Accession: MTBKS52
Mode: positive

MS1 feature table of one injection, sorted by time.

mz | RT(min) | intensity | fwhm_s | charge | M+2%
987.081 | 7.91 | 2.0e0 | 3 | - | -
637.243 | 7.92 | 9.1e0 | 4 | - | -
153.971 | 7.92 | 5.5e0 | 2 | - | -
659.283 | 7.92 | 4.1e0 | 4 | - | -
124.966 | 7.92 | 4.1e0 | 4 | - | -
639.227 | 7.92 | 2.9e1 | 4 | - | -
110.517 | 7.93 | 6.1e0 | 3 | - | -
130.009 | 7.94 | 1.9e1 | 5 | - | -
112.960 | 7.94 | 1.7e1 | 5 | - | -
565.294 | 7.94 | 8.1e0 | 3 | - | -
101.504 | 7.94 | 4.1e0 | 3 | - | -
111.981 | 7.95 | 2.3e1 | 6 | - | -
139.992 | 7.95 | 1.6e1 | 2 | - | -
171.998 | 7.96 | 1.4e1 | 6 | - | -
254.891 | 7.96 | 2.0e0 | 5 | - | -
158.003 | 7.97 | 2.0e1 | 10 | - | -
117.964 | 7.97 | 8.4e0 | 4 | - | -
149.954 | 7.97 | 7.7e0 | 5 | - | -
253.901 | 7.97 | 3.0e0 | 4 | - | -
567.316 | 7.97 | 4.0e1 | 2 | - | -
100.509 | 7.97 | 2.3e1 | 30 | - | -
159.966 | 7.97 | 1.4e1 | 2 | - | -
131.973 | 7.97 | 6.1e0 | 3 | - | -
143.967 | 7.99 | 1.4e1 | 5 | - | -
125.971 | 7.99 | 5.1e0 | 3 | - | -
115.115 | 7.99 | 2.0e0 | 4 | - | -
115.965 | 8.00 | 1.8e1 | 8 | - | -
301.255 | 8.01 | 3.3e1 | 3 | - | -
160.975 | 8.01 | 5.1e0 | 4 | - | -
638.255 | 8.02 | 2.4e1 | 4 | - | -
101.508 | 8.02 | 7.1e0 | 4 | - | -
101.066 | 8.02 | 6.6e0 | 4 | - | -
547.301 | 8.02 | 9.1e0 | 4 | - | -
274.857 | 8.02 | 6.3e0 | 5 | - | -
284.913 | 8.02 | 5.8e0 | 3 | - | -
124.953 | 8.02 | 5.6e0 | 4 | - | -
100.008 | 8.03 | 8.1e0 | 5 | - | -
157.033 | 8.03 | 3.0e0 | 6 | - | -
111.521 | 8.04 | 1.6e1 | 15 | - | -
112.965 | 8.04 | 1.3e1 | 4 | - | -
171.992 | 8.05 | 2.0e1 | 5 | - | -
159.965 | 8.06 | 1.7e1 | 7 | - | -
140.998 | 8.06 | 7.8e0 | 4 | - | -
139.960 | 8.06 | 4.1e0 | 5 | - | -
137.979 | 8.07 | 6.1e0 | 4 | - | -
495.260 | 8.07 | 2.0e0 | 3 | - | -
138.974 | 8.08 | 4.1e0 | 4 | - | -
156.973 | 8.08 | 1.6e1 | 3 | - | -
131.979 | 8.08 | 7.1e0 | 3 | - | -
111.985 | 8.09 | 2.2e1 | 7 | - | -
169.977 | 8.10 | 2.2e1 | 20 | - | -
171.988 | 8.10 | 1.5e1 | 3 | - | -
184.984 | 8.11 | 1.6e1 | 5 | - | -
171.146 | 8.12 | 4.1e0 | 3 | - | -
165.987 | 8.13 | 5.1e0 | 5 | - | -
114.971 | 8.14 | 1.2e1 | 4 | - | -
116.970 | 8.14 | 4.1e0 | 4 | - | -
126.953 | 8.15 | 5.1e0 | 4 | - | -
638.232 | 8.16 | 3.0e0 | 4 | - | -
110.020 | 8.17 | 2.9e1 | 11 | - | -
113.014 | 8.18 | 1.0e1 | 5 | - | -
102.011 | 8.18 | 5.8e0 | 6 | - | -
258.885 | 8.19 | 1.6e1 | 4 | - | -
114.976 | 8.19 | 1.3e1 | 3 | - | -
254.922 | 8.19 | 4.1e0 | 5 | - | -
110.516 | 8.20 | 5.1e0 | 6 | - | -
479.764 | 8.20 | 2.0e0 | 4 | - | -
112.517 | 8.21 | 1.4e1 | 12 | - | -
127.970 | 8.21 | 5.5e0 | 5 | - | -
420.797 | 8.21 | 2.0e0 | 5 | - | -
115.967 | 8.23 | 1.9e1 | 8 | - | -
125.975 | 8.23 | 4.1e0 | 4 | - | -
171.997 | 8.24 | 1.5e1 | 8 | - | -
100.012 | 8.24 | 1.1e1 | 7 | - | -
187.954 | 8.24 | 7.1e0 | 4 | - | -
117.937 | 8.24 | 1.5e1 | 3 | - | -
223.982 | 8.24 | 6.1e0 | 2 | - | -
199.987 | 8.25 | 9.1e0 | 5 | - | -
143.961 | 8.26 | 1.6e1 | 5 | - | -
167.982 | 8.26 | 4.1e0 | 8 | - | -
129.949 | 8.26 | 4.1e0 | 4 | - | -
111.986 | 8.27 | 2.3e1 | 6 | - | -
114.020 | 8.28 | 4.7e0 | 3 | - | -
139.984 | 8.29 | 1.5e1 | 6 | - | -
100.016 | 8.30 | 9.1e0 | 4 | - | -
236.948 | 8.31 | 1.0e1 | 6 | - | -
147.975 | 8.31 | 6.1e0 | 6 | - | -
171.142 | 8.31 | 4.1e0 | 5 | - | -
241.886 | 8.32 | 2.0e1 | 3 | - | -
169.983 | 8.32 | 1.8e1 | 5 | - | -
171.992 | 8.32 | 1.7e1 | 5 | - | -
145.933 | 8.32 | 1.4e1 | 4 | - | -
130.016 | 8.32 | 1.0e1 | 3 | - | -
131.975 | 8.32 | 5.1e0 | 8 | - | -
265.886 | 8.32 | 4.1e0 | 4 | - | -
114.091 | 8.32 | 3.0e0 | 3 | - | -
114.970 | 8.33 | 9.9e0 | 12 | - | -
124.963 | 8.33 | 9.1e0 | 2 | - | -
110.523 | 8.35 | 8.1e0 | 3 | - | -
391.265 | 8.35 | 5.1e0 | 3 | - | -
161.968 | 8.35 | 4.1e0 | 5 | - | -
181.124 | 8.35 | 3.0e0 | 6 | - | -
112.518 | 8.35 | 8.1e0 | 3 | - | -
126.956 | 8.35 | 7.4e0 | 5 | - | -
159.965 | 8.36 | 1.5e1 | 7 | - | -
176.976 | 8.36 | 7.8e0 | 4 | - | -
100.013 | 8.37 | 7.1e0 | 5 | - | -
149.952 | 8.39 | 6.1e0 | 4 | - | -
101.064 | 8.39 | 5.1e0 | 3 | - | -
187.962 | 8.40 | 5.8e0 | 5 | - | -
113.016 | 8.41 | 9.1e0 | 7 | - | -
102.124 | 8.41 | 4.1e0 | 3 | - | -
111.983 | 8.41 | 2.2e1 | 3 | - | -
101.013 | 8.43 | 3.0e0 | 2 | - | -
169.980 | 8.44 | 2.1e1 | 4 | - | -
111.521 | 8.44 | 1.4e1 | 8 | - | -
274.890 | 8.44 | 3.0e0 | 6 | - | -
241.884 | 8.45 | 2.0e1 | 4 | - | -
102.511 | 8.45 | 4.1e0 | 4 | - | -
130.005 | 8.46 | 7.9e0 | 4 | - | -
163.988 | 8.46 | 3.0e0 | 8 | - | -
112.518 | 8.46 | 1.1e1 | 6 | - | -
158.005 | 8.47 | 1.8e1 | 17 | - | -
120.017 | 8.47 | 2.0e0 | 5 | - | -
102.030 | 8.48 | 3.0e0 | 5 | - | -
100.014 | 8.49 | 3.0e0 | 5 | - | -
258.898 | 8.50 | 1.0e1 | 5 | - | -
113.014 | 8.50 | 8.1e0 | 4 | - | -
102.089 | 8.50 | 4.1e0 | 3 | - | -
144.971 | 8.50 | 4.1e0 | 6 | - | -
101.516 | 8.50 | 3.0e0 | 3 | - | -
182.981 | 8.51 | 1.7e1 | 8 | - | -
113.018 | 8.52 | 1.5e1 | 4 | - | -
153.991 | 8.52 | 7.1e0 | 5 | - | -
142.988 | 8.52 | 6.1e0 | 3 | - | -
208.951 | 8.52 | 4.1e0 | 4 | - | -
143.959 | 8.52 | 1.5e1 | 4 | - | -
147.961 | 8.52 | 7.1e0 | 4 | - | -
114.968 | 8.53 | 1.6e1 | 4 | - | -
153.950 | 8.53 | 3.0e0 | 4 | - | -
115.967 | 8.54 | 1.7e1 | 10 | - | -
109.023 | 8.54 | 3.0e0 | 3 | - | -
159.962 | 8.56 | 1.5e1 | 3 | - | -
146.979 | 8.56 | 5.1e0 | 4 | - | -
171.994 | 8.57 | 1.1e1 | 4 | - | -
142.966 | 8.57 | 7.6e0 | 3 | - | -
160.958 | 8.57 | 6.1e0 | 3 | - | -
153.133 | 8.57 | 4.1e0 | 3 | - | -
149.043 | 8.58 | 3.0e0 | 3 | - | -
184.981 | 8.59 | 1.2e1 | 4 | - | -
139.034 | 8.59 | 3.0e0 | 5 | - | -
111.983 | 8.60 | 2.4e1 | 13 | - | -
199.990 | 8.60 | 8.5e0 | 4 | - | -
127.973 | 8.60 | 6.1e0 | 6 | - | -
117.964 | 8.63 | 1.2e1 | 4 | - | -
101.504 | 8.63 | 5.1e0 | 6 | - | -
108.022 | 8.63 | 2.0e0 | 6 | - | -
112.517 | 8.64 | 1.4e1 | 4 | - | -
115.970 | 8.65 | 1.3e1 | 5 | - | -
208.952 | 8.65 | 4.1e0 | 4 | - | -
258.887 | 8.66 | 1.2e1 | 3 | - | -
102.009 | 8.66 | 5.1e0 | 4 | - | -
111.988 | 8.67 | 1.9e1 | 5 | - | -
139.989 | 8.67 | 1.7e1 | 4 | - | -
116.975 | 8.67 | 6.1e0 | 3 | - | -
131.968 | 8.67 | 5.1e0 | 2 | - | -
273.159 | 8.67 | 2.0e0 | 5 | - | -
241.888 | 8.68 | 2.0e1 | 9 | - | -
111.520 | 8.68 | 1.9e1 | 15 | - | -
158.010 | 8.68 | 1.5e1 | 6 | - | -
146.975 | 8.68 | 3.9e0 | 5 | - | -
128.033 | 8.68 | 3.0e0 | 3 | - | -
171.985 | 8.69 | 8.1e0 | 4 | - | -
102.092 | 8.69 | 5.1e0 | 3 | - | -
109.026 | 8.69 | 4.1e0 | 3 | - | -
101.008 | 8.70 | 3.0e0 | 3 | - | -
154.992 | 8.71 | 2.5e1 | 5 | - | -
101.068 | 8.71 | 5.1e0 | 5 | - | -
179.984 | 8.71 | 2.0e0 | 4 | - | -
145.928 | 8.72 | 1.9e1 | 4 | - | -
117.943 | 8.72 | 1.8e1 | 5 | - | -
114.966 | 8.73 | 8.1e0 | 4 | - | -
131.972 | 8.73 | 4.1e0 | 6 | - | -
102.512 | 8.74 | 3.0e0 | 8 | - | -
184.989 | 8.75 | 1.7e1 | 7 | - | -
256.905 | 8.75 | 2.0e0 | 4 | - | -
139.020 | 8.75 | 2.0e0 | 4 | - | -
103.957 | 8.76 | 3.0e0 | 3 | - | -
109.519 | 8.78 | 5.1e0 | 3 | - | -
334.240 | 8.78 | 3.0e0 | 3 | - | -
140.993 | 8.79 | 8.1e0 | 4 | - | -
160.977 | 8.79 | 3.0e0 | 6 | - | -
110.019 | 8.79 | 3.5e1 | 45 | - | -
101.508 | 8.79 | 3.0e0 | 5 | - | -
115.968 | 8.80 | 1.4e1 | 5 | - | -
236.943 | 8.80 | 1.0e1 | 4 | - | -
110.955 | 8.81 | 3.9e0 | 2 | - | -
153.983 | 8.82 | 9.1e0 | 3 | - | -
160.977 | 8.82 | 3.0e0 | 6 | - | -
148.975 | 8.82 | 2.0e0 | 4 | - | -
155.983 | 8.85 | 4.1e0 | 3 | - | -
100.957 | 8.85 | 3.0e0 | 6 | - | -
144.984 | 8.85 | 5.1e0 | 6 | - | -
183.992 | 8.86 | 4.1e0 | 4 | - | -
102.020 | 8.87 | 8.1e0 | 3 | - | -
110.962 | 8.87 | 4.1e0 | 9 | - | -
130.006 | 8.88 | 8.1e0 | 6 | - | -
100.090 | 8.88 | 2.0e0 | 3 | - | -
127.973 | 8.90 | 6.1e0 | 4 | - | -
111.523 | 8.90 | 1.8e1 | 9 | - | -
113.016 | 8.91 | 1.3e1 | 7 | - | -
110.520 | 8.92 | 7.1e0 | 4 | - | -
116.973 | 8.92 | 3.0e0 | 5 | - | -
184.985 | 8.93 | 2.4e1 | 3 | - | -
171.997 | 8.93 | 1.8e1 | 3 | - | -
147.962 | 8.93 | 7.1e0 | 5 | - | -
224.001 | 8.93 | 6.1e0 | 5 | - | -
274.852 | 8.93 | 2.2e0 | 4 | - | -
101.014 | 8.94 | 5.1e0 | 6 | - | -
115.966 | 8.95 | 1.9e1 | 30 | - | -
100.011 | 8.95 | 6.1e0 | 7 | - | -
179.993 | 8.95 | 3.0e0 | 5 | - | -
241.889 | 8.96 | 1.8e1 | 6 | - | -
117.960 | 8.96 | 8.0e0 | 6 | - | -
259.908 | 8.96 | 6.1e0 | 3 | - | -
139.991 | 8.96 | 1.9e1 | 3 | - | -
112.960 | 8.96 | 1.8e1 | 7 | - | -
145.933 | 8.96 | 1.6e1 | 7 | - | -
156.967 | 8.97 | 1.5e1 | 4 | - | -
101.512 | 8.97 | 7.1e0 | 5 | - | -
129.953 | 8.97 | 5.5e0 | 4 | - | -
100.962 | 8.97 | 3.0e0 | 4 | - | -
154.990 | 8.98 | 2.2e1 | 5 | - | -
111.520 | 8.98 | 1.6e1 | 8 | - | -
101.067 | 8.98 | 1.1e1 | 9 | - | -
112.520 | 8.99 | 1.0e1 | 7 | - | -
208.946 | 8.99 | 4.1e0 | 7 | - | -
102.131 | 8.99 | 4.1e0 | 7 | - | -
128.034 | 8.99 | 4.1e0 | 3 | - | -
110.527 | 9.00 | 5.1e0 | 5 | - | -
113.015 | 9.01 | 1.0e1 | 3 | - | -
152.987 | 9.01 | 4.1e0 | 4 | - | -
321.044 | 9.01 | 6.1e0 | 6 | - | -
486.103 | 9.02 | 3.1e1 | 8 | - | -
419.224 | 9.02 | 2.9e1 | 4 | - | -
366.038 | 9.03 | 9.1e0 | 3 | - | -
466.227 | 9.04 | 3.7e1 | 7 | - | -
489.104 | 9.04 | 1.8e1 | 5 | - | -
137.965 | 9.04 | 6.1e0 | 8 | - | -
169.981 | 9.05 | 2.0e1 | 10 | - | -
140.994 | 9.05 | 8.1e0 | 9 | - | -
243.894 | 9.05 | 6.1e0 | 5 | - | -
163.082 | 9.05 | 5.1e0 | 4 | - | -
111.523 | 9.06 | 1.7e1 | 3 | - | -
109.030 | 9.06 | 4.1e0 | 5 | - | -
434.255 | 9.07 | 7.9e0 | 6 | - | -
101.504 | 9.07 | 3.0e0 | 5 | - | -
102.509 | 9.07 | 3.0e0 | 5 | - | -
113.017 | 9.07 | 1.0e1 | 6 | - | -
199.988 | 9.07 | 6.3e0 | 6 | - | -
146.989 | 9.07 | 3.0e0 | 5 | - | -
158.004 | 9.08 | 1.8e1 | 7 | - | -
426.135 | 9.08 | 3.0e0 | 5 | - | -
109.516 | 9.08 | 3.0e0 | 2 | - | -
139.994 | 9.09 | 1.9e1 | 2 | - | -
130.010 | 9.09 | 9.1e0 | 7 | - | -
100.012 | 9.09 | 7.1e0 | 5 | - | -
487.113 | 9.10 | 1.4e1 | 6 | - | -
242.894 | 9.11 | 5.1e0 | 4 | - | -
117.934 | 9.12 | 8.1e0 | 13 | - | -
259.902 | 9.12 | 3.0e0 | 3 | - | -
474.247 | 9.12 | 3.5e1 | 6 | - | -
100.510 | 9.12 | 2.7e1 | 45 | - | -
119.053 | 9.12 | 6.1e0 | 3 | - | -
101.964 | 9.12 | 2.0e0 | 4 | - | -
184.985 | 9.13 | 1.3e1 | 3 | - | -
126.961 | 9.13 | 5.1e0 | 6 | - | -
796.348 | 9.13 | 3.0e0 | 5 | - | -
171.150 | 9.13 | 3.0e0 | 5 | - | -
102.130 | 9.14 | 4.1e0 | 5 | - | -
183.963 | 9.14 | 2.0e0 | 5 | - | -
241.885 | 9.15 | 1.8e1 | 5 | - | -
145.937 | 9.15 | 1.5e1 | 4 | - | -
153.981 | 9.15 | 1.1e1 | 4 | - | -
111.982 | 9.16 | 2.3e1 | 15 | - | -
114.972 | 9.16 | 8.1e0 | 2 | - | -
434.263 | 9.16 | 6.1e0 | 4 | - | -
282.914 | 9.16 | 4.1e0 | 3 | - | -
153.013 | 9.17 | 6.1e0 | 5 | - | -
389.196 | 9.18 | 2.1e1 | 9 | - | -
790.378 | 9.18 | 7.1e0 | 4 | - | -
127.967 | 9.18 | 6.1e0 | 3 | - | -
125.967 | 9.18 | 5.1e0 | 3 | - | -
175.048 | 9.18 | 2.0e0 | 3 | - | -
112.962 | 9.18 | 1.6e1 | 5 | - | -
111.989 | 9.19 | 2.1e1 | 6 | - | -
790.407 | 9.19 | 7.1e0 | 5 | - | -
138.963 | 9.19 | 4.1e0 | 5 | - | -
141.003 | 9.21 | 1.3e1 | 8 | - | -
112.517 | 9.21 | 9.0e0 | 8 | - | -
121.066 | 9.22 | 2.2e1 | 7 | - | -
430.220 | 9.22 | 4.1e0 | 5 | - | -
156.972 | 9.23 | 1.2e1 | 4 | - | -
100.013 | 9.23 | 9.8e0 | 6 | - | -
147.966 | 9.23 | 8.1e0 | 5 | - | -
366.028 | 9.23 | 6.1e0 | 5 | - | -
200.995 | 9.23 | 4.1e0 | 3 | - | -
114.071 | 9.23 | 3.0e0 | 5 | - | -
110.022 | 9.23 | 2.7e1 | 6 | - | -
425.148 | 9.23 | 8.1e0 | 6 | - | -
101.009 | 9.23 | 6.1e0 | 5 | - | -
243.878 | 9.23 | 5.1e0 | 6 | - | -
102.127 | 9.23 | 3.0e0 | 3 | - | -
155.971 | 9.25 | 4.1e0 | 4 | - | -
112.521 | 9.26 | 1.0e1 | 5 | - | -
172.997 | 9.26 | 3.0e0 | 8 | - | -
159.970 | 9.27 | 1.8e1 | 6 | - | -
113.020 | 9.27 | 9.9e0 | 8 | - | -
124.958 | 9.27 | 4.1e0 | 4 | - | -
114.972 | 9.29 | 1.3e1 | 5 | - | -
111.521 | 9.29 | 2.0e1 | 20 | - | -
143.964 | 9.29 | 2.0e1 | 5 | - | -
163.992 | 9.29 | 4.1e0 | 4 | - | -
156.970 | 9.31 | 2.0e1 | 4 | - | -
195.925 | 9.31 | 5.1e0 | 5 | - | -
208.945 | 9.33 | 6.1e0 | 2 | - | -
192.998 | 9.34 | 2.0e0 | 5 | - | -
169.979 | 9.35 | 1.8e1 | 14 | - | -
158.003 | 9.36 | 2.1e1 | 7 | - | -
112.518 | 9.36 | 8.1e0 | 5 | - | -
139.987 | 9.38 | 2.2e1 | 8 | - | -
182.187 | 9.38 | 4.1e0 | 5 | - | -
241.891 | 9.40 | 2.5e1 | 4 | - | -
102.011 | 9.40 | 6.1e0 | 4 | - | -
101.009 | 9.40 | 5.1e0 | 4 | - | -
149.021 | 9.40 | 3.0e0 | 4 | - | -
113.017 | 9.40 | 8.3e0 | 4 | - | -
115.969 | 9.41 | 2.1e1 | 3 | - | -
178.993 | 9.41 | 3.0e0 | 4 | - | -
116.978 | 9.42 | 7.4e0 | 3 | - | -
163.994 | 9.42 | 4.1e0 | 4 | - | -
223.998 | 9.43 | 3.0e0 | 3 | - | -
100.008 | 9.44 | 6.1e0 | 4 | - | -
143.961 | 9.45 | 1.9e1 | 12 | - | -
114.083 | 9.48 | 5.1e0 | 3 | - | -
139.993 | 9.49 | 2.1e1 | 9 | - | -
103.501 | 9.49 | 2.0e0 | 4 | - | -
131.964 | 9.50 | 6.1e0 | 4 | - | -
304.894 | 9.50 | 5.1e0 | 4 | - | -
140.954 | 9.50 | 5.1e0 | 7 | - | -
301.875 | 9.51 | 3.0e0 | 4 | - | -
158.003 | 9.52 | 1.8e1 | 6 | - | -
113.014 | 9.53 | 1.2e1 | 4 | - | -
112.519 | 9.53 | 9.3e0 | 5 | - | -
110.020 | 9.54 | 3.7e1 | 72 | - | -
114.969 | 9.54 | 1.1e1 | 7 | - | -
130.007 | 9.54 | 9.4e0 | 7 | - | -
124.955 | 9.54 | 7.1e0 | 5 | - | -
101.071 | 9.55 | 1.4e1 | 5 | - | -
102.006 | 9.55 | 6.1e0 | 3 | - | -
159.965 | 9.56 | 1.7e1 | 7 | - | -
140.995 | 9.56 | 9.1e0 | 6 | - | -
156.962 | 9.57 | 9.0e0 | 3 | - | -
100.960 | 9.57 | 3.0e0 | 4 | - | -
139.988 | 9.59 | 2.2e1 | 6 | - | -
131.969 | 9.59 | 8.1e0 | 4 | - | -
112.960 | 9.60 | 1.7e1 | 6 | - | -
236.948 | 9.60 | 1.1e1 | 4 | - | -
165.980 | 9.61 | 4.7e0 | 5 | - | -
111.984 | 9.61 | 2.3e1 | 5 | - | -
111.521 | 9.61 | 1.9e1 | 12 | - | -
154.986 | 9.61 | 1.6e1 | 3 | - | -
241.883 | 9.62 | 1.6e1 | 3 | - | -
115.964 | 9.62 | 1.6e1 | 6 | - | -
190.926 | 9.62 | 2.0e0 | 3 | - | -
114.975 | 9.63 | 8.8e0 | 6 | - | -
100.011 | 9.65 | 8.1e0 | 7 | - | -
101.507 | 9.65 | 7.1e0 | 4 | - | -
109.523 | 9.65 | 4.1e0 | 3 | - | -
102.030 | 9.67 | 7.1e0 | 12 | - | -
242.887 | 9.67 | 4.1e0 | 4 | - | -
131.973 | 9.67 | 4.1e0 | 6 | - | -
432.238 | 9.67 | 2.0e0 | 4 | - | -
100.511 | 9.67 | 2.5e1 | 28 | - | -
275.201 | 9.68 | 1.3e1 | 4 | - | -
171.993 | 9.70 | 1.6e1 | 10 | - | -
117.936 | 9.70 | 9.0e0 | 6 | - | -
110.520 | 9.70 | 7.1e0 | 5 | - | -
114.012 | 9.70 | 4.1e0 | 3 | - | -
145.930 | 9.72 | 1.3e1 | 7 | - | -
153.006 | 9.72 | 5.1e0 | 4 | - | -
159.968 | 9.73 | 1.4e1 | 8 | - | -
112.517 | 9.73 | 1.1e1 | 6 | - | -
100.964 | 9.73 | 3.0e0 | 4 | - | -
115.968 | 9.74 | 2.0e1 | 20 | - | -
111.521 | 9.74 | 2.0e1 | 9 | - | -
112.963 | 9.74 | 1.7e1 | 7 | - | -
184.986 | 9.75 | 2.3e1 | 4 | - | -
143.962 | 9.75 | 2.2e1 | 16 | - | -
169.981 | 9.75 | 1.6e1 | 3 | - | -
